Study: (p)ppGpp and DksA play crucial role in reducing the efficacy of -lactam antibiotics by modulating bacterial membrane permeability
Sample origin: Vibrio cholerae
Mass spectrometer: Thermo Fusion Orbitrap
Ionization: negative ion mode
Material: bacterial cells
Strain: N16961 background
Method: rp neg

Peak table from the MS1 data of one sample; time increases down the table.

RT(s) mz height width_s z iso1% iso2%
354 211.9181 7.9e3 179 - - -
354 91.2349 6.9e3 51 - - -
354 289.9345 3.3e3 11 - - -
355 324.0232 2.2e4 5 - - -
355 91.0137 1.1e4 21 - - -
355 273.0342 5.7e3 11 - - -
355 173.1182 4.7e3 184 - - -
355 334.9973 4.1e3 25 - - -
355 142.9925 2.7e3 25 - - -
357 137.0243 3.7e4 9 - - -
357 267.0099 3.7e3 74 - - -
357 438.8741 3.5e3 16 - - -
357 102.0276 3.4e3 16 - - -
359 486.9035 5.2e3 39 - - -
359 524.8490 3.5e3 16 - - -
359 330.8994 3.2e3 32 - - -
361 269.0669 3.3e4 7 - - -
361 91.0141 1.7e4 25 - - -
361 421.8837 6.6e3 163 - - -
361 233.8611 4.4e3 30 - - -
361 224.9992 4.2e3 30 - - -
361 184.9503 4.1e3 28 - - -
361 344.9114 3.8e3 18 - - -
361 525.1284 3.6e3 43 - - -
361 146.9440 3.5e3 7 - - -
361 307.8960 3.5e3 11 - - -
361 113.0002 2.8e3 16 - - -
363 139.0763 3.1e4 18 - - -
363 350.1360 7.0e3 11 - - -
363 146.9876 4.7e3 57 - - -
363 113.9260 3.8e3 60 - - -
363 364.8780 3.5e3 12 - - -
363 115.0147 3.5e3 20 - - -
364 806.1325 1.9e4 5 - - -
364 259.1301 1.1e4 9 - - -
364 565.0480 3.8e3 19 - - -
366 174.8288 5.6e3 30 - - -
366 228.9029 4.1e3 39 - - -
366 284.9248 4.0e3 25 - - -
366 139.0399 3.8e3 19 - - -
368 181.9766 3.9e3 55 - - -
368 185.1183 3.5e3 32 - - -
368 73.0293 3.5e3 18 - - -
370 650.8684 4.9e3 48 - - -
370 272.9806 4.9e3 32 - - -
371 507.8758 5.9e3 92 - - -
371 238.9371 5.2e3 198 - - -
371 169.0505 4.8e3 14 - - -
371 124.0402 4.2e3 41 - - -
371 356.9199 4.1e3 11 - - -
371 147.9700 3.9e3 57 - - -
371 159.9862 3.5e3 25 - - -
371 92.0097 3.4e3 12 - - -
373 357.2146 1.3e4 7 - - -
373 275.9062 9.8e3 229 - - -
373 201.0769 5.1e3 37 - - -
373 302.9911 5.1e3 67 - - -
373 169.0869 4.8e3 35 - - -
373 622.1197 4.7e3 58 - - -
373 188.9980 4.7e3 18 - - -
373 76.9878 4.7e3 74 - - -
373 187.8735 3.4e3 30 - - -
373 88.0120 3.3e3 16 - - -
373 185.8657 3.0e3 16 - - -
375 165.0192 3.7e4 18 - - -
375 134.0470 3.4e4 7 - - -
375 598.1610 2.4e4 7 - - -
375 90.9957 1.3e4 5 - - -
375 135.0311 5.1e3 119 - - -
375 164.0352 3.4e3 16 - - -
375 320.9037 3.3e3 27 - - -
377 427.2202 1.1e4 11 - - -
377 285.0005 5.1e3 50 - - -
377 145.9416 3.7e3 35 - - -
377 317.0068 3.4e3 11 - - -
379 117.0192 3.5e4 200 - - -
379 180.8996 2.1e4 333 - - -
379 90.9929 2.0e4 34 - - -
379 175.0611 1.6e4 7 - - -
379 92.0076 1.0e4 152 - - -
379 136.8629 1.0e4 12 - - -
379 415.2200 9.0e3 11 - - -
379 172.0978 5.2e3 27 - - -
379 420.8413 3.9e3 51 - - -
379 151.0399 3.6e3 19 - - -
379 324.9429 3.4e3 18 - - -
379 554.8907 3.4e3 23 - - -
379 155.0348 3.1e3 19 - - -
379 127.0014 3.1e3 53 - - -
379 136.0402 3.1e3 19 - - -
379 152.0352 2.8e3 9 - - -
379 112.9710 2.5e3 21 - - -
380 375.8440 3.8e3 14 - - -
380 656.8857 3.6e3 18 - - -
380 195.9679 3.0e3 30 - - -
382 616.6873 2.0e4 5 2 44 -
382 453.8676 4.6e3 32 - - -
382 176.9602 4.5e3 46 - - -
382 548.8740 3.5e3 16 - - -
382 112.0038 3.4e3 30 - - -
